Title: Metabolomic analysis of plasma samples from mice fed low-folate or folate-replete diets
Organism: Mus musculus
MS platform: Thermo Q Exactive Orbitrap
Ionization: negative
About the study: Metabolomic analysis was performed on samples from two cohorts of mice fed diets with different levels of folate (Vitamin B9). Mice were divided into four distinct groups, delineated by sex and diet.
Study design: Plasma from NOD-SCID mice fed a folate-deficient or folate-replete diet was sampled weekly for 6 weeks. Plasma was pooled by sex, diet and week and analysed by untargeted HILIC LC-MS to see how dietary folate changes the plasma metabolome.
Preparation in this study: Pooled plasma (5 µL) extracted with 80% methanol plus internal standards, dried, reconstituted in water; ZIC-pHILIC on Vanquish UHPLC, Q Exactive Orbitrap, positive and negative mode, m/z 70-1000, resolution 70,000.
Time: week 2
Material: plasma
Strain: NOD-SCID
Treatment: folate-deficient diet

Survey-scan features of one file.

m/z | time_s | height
184.062 | 559 | 5.1e4
155.071 | 559 | 5.1e4
208.986 | 559 | 4.2e4
437.989 | 559 | 4.0e4
168.016 | 559 | 3.7e4
202.073 | 560 | 2.4e5
238.987 | 560 | 1.7e5
142.999 | 560 | 1.7e5
188.104 | 560 | 1.7e5
458.126 | 560 | 1.6e5
514.103 | 560 | 8.8e4
397.006 | 560 | 6.8e4
436.114 | 560 | 5.7e4
213.077 | 560 | 4.8e4
201.020 | 560 | 4.5e4
382.049 | 561 | 4.3e5
432.130 | 561 | 2.8e5
460.110 | 561 | 2.2e5
174.017 | 561 | 1.7e5
308.033 | 561 | 1.2e5
168.082 | 561 | 1.1e5
455.030 | 561 | 5.2e4
261.029 | 561 | 4.5e4
127.015 | 561 | 4.3e4
508.004 | 561 | 3.9e4
335.096 | 563 | 3.7e5
175.025 | 563 | 3.0e5
286.061 | 563 | 3.0e5
487.179 | 563 | 2.3e5
439.056 | 563 | 2.1e5
438.116 | 563 | 1.1e5
492.121 | 563 | 1.1e5
482.093 | 563 | 7.2e4
632.175 | 563 | 6.5e4
201.077 | 563 | 6.1e4
203.057 | 563 | 5.6e4
82.030 | 563 | 4.8e4
128.049 | 563 | 4.2e4
227.093 | 563 | 3.9e4
145.048 | 563 | 3.9e4
319.079 | 563 | 3.9e4
124.003 | 564 | 4.4e5
564.999 | 564 | 1.1e5
124.000 | 564 | 9.0e4
607.107 | 564 | 8.4e4
417.061 | 564 | 7.6e4
270.077 | 564 | 6.5e4
123.998 | 564 | 6.5e4
227.794 | 564 | 6.1e4
586.053 | 564 | 5.4e4
866.560 | 564 | 5.1e4
137.105 | 564 | 4.7e4
307.068 | 564 | 4.7e4
199.062 | 564 | 3.8e4
433.039 | 565 | 6.0e4
314.041 | 565 | 5.7e4
299.098 | 565 | 5.5e4
221.182 | 565 | 4.5e4
229.072 | 565 | 4.4e4
211.098 | 565 | 4.4e4
152.036 | 565 | 4.1e4
304.071 | 566 | 4.7e5
418.001 | 566 | 2.6e5
87.045 | 566 | 2.3e5
286.978 | 566 | 2.2e5
486.023 | 566 | 2.2e5
225.796 | 566 | 1.9e5
408.045 | 566 | 8.0e4
485.026 | 566 | 5.9e4
894.591 | 566 | 5.4e4
297.244 | 566 | 5.0e4
843.564 | 566 | 4.9e4
316.035 | 566 | 4.6e4
167.108 | 566 | 4.4e4
446.095 | 566 | 3.9e4
499.052 | 567 | 3.2e5
521.034 | 567 | 3.1e5
543.017 | 567 | 1.7e5
218.067 | 567 | 1.5e5
396.007 | 567 | 1.4e5
624.069 | 567 | 1.3e5
646.051 | 567 | 1.2e5
749.087 | 567 | 9.9e4
793.049 | 567 | 8.6e4
668.032 | 567 | 8.6e4
298.972 | 567 | 8.2e4
396.019 | 567 | 6.7e4
336.142 | 567 | 5.9e4
433.975 | 567 | 5.7e4
259.057 | 567 | 5.3e4
273.008 | 567 | 5.1e4
155.108 | 567 | 5.1e4
918.062 | 567 | 4.5e4
144.046 | 567 | 4.2e4
199.098 | 567 | 4.1e4
113.036 | 568 | 3.5e5
771.068 | 568 | 1.0e5
461.157 | 568 | 8.8e4
896.082 | 568 | 6.8e4
123.992 | 568 | 6.7e4
